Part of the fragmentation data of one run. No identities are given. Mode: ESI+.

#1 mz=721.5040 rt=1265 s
mass/charge: 184.0729 185.0765 186.0773
norm. int.: 100 28 18

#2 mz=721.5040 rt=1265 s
mass/charge: 184.0463 185.0188 186.0328 479.3306 480.2498 481.3697 596.5389 597.5356
norm. int.: 100 36 20 3 6 4 3 2

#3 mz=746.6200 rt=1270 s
mass/charge: 184.0757 185.0361 604.6030 605.5887 727.6546 728.6918
norm. int.: 100 13 5 18 5 8

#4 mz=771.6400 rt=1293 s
mass/charge: 184.0497 185.0757 364.2573 502.3357 629.6384 630.5900 711.5835 753.6779
norm. int.: 100 4 2 2 5 49 5 10

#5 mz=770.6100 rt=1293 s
mass/charge: 184.0727 364.2759 407.3128 502.3320 629.5709 710.5557 711.5204
norm. int.: 60 5 4 6 100 14 5

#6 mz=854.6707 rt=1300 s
mass/charge: 184.0788 279.1073 280.1294 308.2868 490.4024 491.4539 492.5512 493.4489 494.4376 496.5140 507.4244 544.5319 551.7123 566.4810 570.5924 641.4521 670.3575 671.5515 683.5453 695.4099 711.9541 717.2275 731.4902 784.7410 792.7172 794.6666 795.5356 796.6252 811.5607 812.6166 818.6341 819.6862 824.9673 825.9544 836.5193 837.5353
norm. int.: 11 29 10 4 9 4 14 4 4 7 4 6 5 7 4 4 3 19 4 6 5 6 3 5 5 29 67 100 7 3 20 4 4 7 16 46

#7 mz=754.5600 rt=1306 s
mass/charge: 361.2785 362.2947 363.2646 392.3386 393.3312 394.2955 613.6749 735.6484 736.6124
norm. int.: 14 24 15 67 100 55 15 6 37

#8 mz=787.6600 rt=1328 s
mass/charge: 183.9955 185.0364 186.0698 768.6996 769.6754
norm. int.: 100 25 8 6 20

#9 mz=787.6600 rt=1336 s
mass/charge: 184.0604 185.0262 186.0414 768.7762 769.7593
norm. int.: 100 21 8 4 18

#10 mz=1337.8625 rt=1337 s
mass/charge: 437.3684 444.4235 528.2580 612.7355 630.7096 648.6574 768.7313 770.7029 797.7476 808.9636 855.8551 954.8856 969.7058 970.8661 971.9895 972.8033 1117.0502 1131.7827 1133.8871 1134.8512 1148.6058 1176.0454 1224.9536 1234.6361 1280.3689 1284.3112 1301.9321 1319.9507 1321.3196
norm. int.: 5 4 11 15 36 23 36 8 7 5 5 25 15 47 28 37 48 17 8 25 4 21 6 3 18 6 4 100 16

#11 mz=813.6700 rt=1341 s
mass/charge: 184.0597 185.0430 186.0862 753.6456 754.6771 794.7327 795.7057
norm. int.: 100 20 5 3 2 8 17

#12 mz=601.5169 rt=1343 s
mass/charge: 135.0778 147.0955 149.1418 161.1839 175.1551 177.1642 189.1512 245.2038 247.2392 263.2247 265.2156 279.2869 301.2631 319.2398 321.2568 335.3161 337.2502 339.2930 415.3535 419.3766 433.3947 447.3727 461.3902 475.3826 489.3928 491.5200 503.4342 505.4381 509.4710 517.4307 519.4523 527.4657 545.4593 546.1321 583.5182 601.5105
norm. int.: 6 3 6 3 4 4 3 15 7 28 26 3 4 38 7 6 14 35 3 5 6 4 4 3 7 4 9 3 30 5 4 73 84 3 24 100

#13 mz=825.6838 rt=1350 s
mass/charge: 184.0324 185.0300 642.5692 765.6151 766.5614 795.4274 807.6747
norm. int.: 100 5 2 13 17 2 17

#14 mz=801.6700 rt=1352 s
mass/charge: 184.0388 185.0608 186.0394 782.7059 783.7470
norm. int.: 100 18 4 18 11

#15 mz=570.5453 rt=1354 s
mass/charge: 121.1554 123.0988 125.0873 135.0849 137.0986 149.1345 151.1453 153.1447 158.2016 163.1551 172.1659 207.2048 225.1950 253.2450 254.2764 271.3388 272.2698 283.3135 299.2566 328.3363 496.5135 514.5997 570.5391
norm. int.: 2 3 1 5 2 3 2 1 2 2 2 2 23 1 11 4 45 1 14 7 4 1 100

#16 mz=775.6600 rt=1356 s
mass/charge: 184.0747 185.0332 186.0434 756.6957 757.6926
norm. int.: 100 21 5 13 9

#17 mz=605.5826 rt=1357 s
mass/charge: 299.2244 300.3153 345.3048 346.3346 569.6041 570.5261 586.6178 588.4602 605.5810
norm. int.: 56 2 3 52 4 74 6 100 4

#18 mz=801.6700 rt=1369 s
mass/charge: 184.0725 185.0312 186.0478 198.1120 782.6484 783.6461
norm. int.: 100 17 4 2 14 11

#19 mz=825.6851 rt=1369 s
mass/charge: 184.0216 185.0391 764.7566 765.6058 766.5742 807.6541 825.6901
norm. int.: 100 7 2 10 18 11 5

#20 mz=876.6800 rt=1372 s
mass/charge: 184.0268 184.9977 309.2567 310.2657 311.2658 312.3506 526.3801 527.3719 564.5846 577.6588 693.6263 815.7501 816.6477 817.7260
norm. int.: 100 3 3 2 4 2 2 3 4 3 3 3 17 9

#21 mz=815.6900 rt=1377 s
mass/charge: 184.0436 185.0450 186.0463 691.6222 796.7514 797.7710
norm. int.: 100 29 9 2 4 32

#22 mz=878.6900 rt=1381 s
mass/charge: 184.0329 185.0347 186.0533 591.5958 592.5999 695.6600 818.6733 819.7559 860.5528
norm. int.: 100 23 6 3 3 4 7 6 2

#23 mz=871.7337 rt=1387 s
mass/charge: 307.3287 310.3002 337.2048 353.0833 539.3946 593.3685 604.2531 633.4869 688.5535 689.4049 719.1909 779.5081 781.8624 787.2718 812.5344 813.6281 835.6504 836.8047 852.5983 853.6970 854.6935 863.3118
norm. int.: 4 12 3 3 3 4 4 12 100 18 2 7 3 7 87 46 3 3 4 7 4 7

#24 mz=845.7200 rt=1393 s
mass/charge: 184.1035 186.0915 430.3504 460.3318 461.3297 465.5336 521.1685 522.4467 530.7752 604.8030 607.5168 613.3654 615.4686 622.1952 630.6423 631.7011 635.2811 636.4690 662.4658 682.7664 683.6241 705.2668 733.4976 765.3857 777.5459 786.6162 787.6900 806.5825 807.4781 813.7726 815.6554 816.5683 827.6368 828.2760 836.3882 837.2811
norm. int.: 63 10 6 22 15 10 11 13 45 7 25 6 6 9 22 23 5 6 10 6 19 12 7 6 10 42 9 33 9 13 7 50 75 6 100 28

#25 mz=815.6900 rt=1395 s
mass/charge: 184.0732 185.0456 186.0764 797.7390 806.8071
norm. int.: 100 29 8 32 2

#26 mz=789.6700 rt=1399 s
mass/charge: 184.0665 185.0455 186.1372 770.7849 771.8190
norm. int.: 100 23 6 10 15

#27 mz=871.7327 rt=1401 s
mass/charge: 184.0729 185.0768 186.0770 238.0597 307.2610 309.2777 310.2837 340.8817 377.2590 388.7013 513.5229 555.7417 619.0437 635.3837 669.6989 688.5524
norm. int.: 100 22 15 4 5 10 6 3 3 4 4 3 3 12 4 13

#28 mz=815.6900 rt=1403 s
mass/charge: 184.0748 185.0437 186.0282 797.7252
norm. int.: 100 26 8 28

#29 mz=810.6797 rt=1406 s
mass/charge: 124.9993 146.9815 184.0729 185.0766 262.2523 263.2556 264.2685 278.2834 279.2874 587.5987 626.5817 627.5859 750.5749 751.5788
norm. int.: 3 9 100 5 6 6 6 5 2 2 26 54 11 24

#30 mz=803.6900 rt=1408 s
mass/charge: 184.0470 184.9985 185.9948 784.6491 785.6592
norm. int.: 100 17 3 21 9

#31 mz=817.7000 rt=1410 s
mass/charge: 184.0378 185.0031 186.0369 774.5544 798.8449 799.6816
norm. int.: 100 28 9 3 3 16

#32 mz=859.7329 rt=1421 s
mass/charge: 184.0177 385.2476 386.2267 474.3148 475.3209 603.5634 621.3780 676.5012 718.7269 800.8351 801.7249 823.7311 829.7482 840.9915 841.7198
norm. int.: 10 16 16 84 100 2 8 7 6 2 4 3 10 4 40

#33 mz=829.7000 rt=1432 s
mass/charge: 184.0573 185.0454 186.0314 811.1461 811.7982
norm. int.: 100 16 4 3 16

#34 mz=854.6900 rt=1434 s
mass/charge: 184.0494 185.0329 186.0514 671.7004 794.7106 795.6639
norm. int.: 100 12 3 3 12 20

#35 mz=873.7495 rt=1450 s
mass/charge: 184.1064 186.2207 309.2472 310.3013 403.4321 405.3936 483.4111 507.3307 528.2854 565.2637 590.5244 595.4321 599.5433 600.6218 602.5694 629.5448 634.4307 635.4692 663.4219 688.8716 690.7335 786.5634 788.8600 789.6254 796.6405 813.6235 814.6097 815.6343 837.6481 838.6805 839.7047 843.8745 844.6811 855.5085 856.2374 856.9050
norm. int.: 7 6 46 14 6 7 6 5 7 9 5 6 5 19 11 5 16 100 7 19 61 16 4 6 5 8 11 26 35 26 16 15 9 40 6 40

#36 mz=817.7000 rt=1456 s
mass/charge: 184.0717 185.0285 186.0585 799.6991
norm. int.: 100 28 11 30

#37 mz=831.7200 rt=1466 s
mass/charge: 184.0276 185.0288 186.0250 812.8065 813.7020
norm. int.: 100 26 8 3 31

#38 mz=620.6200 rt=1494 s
mass/charge: 250.2368 251.2438 252.2479 264.3035 265.2557 266.2303 282.2559 283.2567 354.3583 355.3326 589.5782 590.6141 601.5892 602.5558
norm. int.: 9 8 3 41 39 10 5 5 3 4 13 8 100 61

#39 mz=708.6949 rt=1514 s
mass/charge: 255.1396 272.3153 288.1700 339.2113 340.0659 367.2345 380.4216 411.2055 437.2825 518.4315 552.5314 582.4564 632.6266 648.6968 650.5637 651.3837 652.1992 655.0222 663.5287 666.5303 673.5906 690.5364 691.5007
norm. int.: 2 2 2 3 3 2 3 10 5 3 3 3 84 5 100 11 3 2 8 2 3 37 13

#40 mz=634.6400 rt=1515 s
mass/charge: 252.2683 253.2718 254.2750 264.2683 265.2715 266.2740 282.2788 283.2820 284.2845 368.3882 369.3916 616.6348 634.6428
norm. int.: 10 12 4 74 100 28 18 23 7 6 3 13 5

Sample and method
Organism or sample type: Homo sapiens
Acquired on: LTQ Velos ETD
Study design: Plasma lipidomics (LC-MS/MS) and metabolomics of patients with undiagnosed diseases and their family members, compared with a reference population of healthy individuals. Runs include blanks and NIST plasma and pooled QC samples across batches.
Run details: method: LC-MS/MS lipidomics, positive mode; material: blood plasma; clinical group: undiagnosed disease network participant (proband or relative)
Project: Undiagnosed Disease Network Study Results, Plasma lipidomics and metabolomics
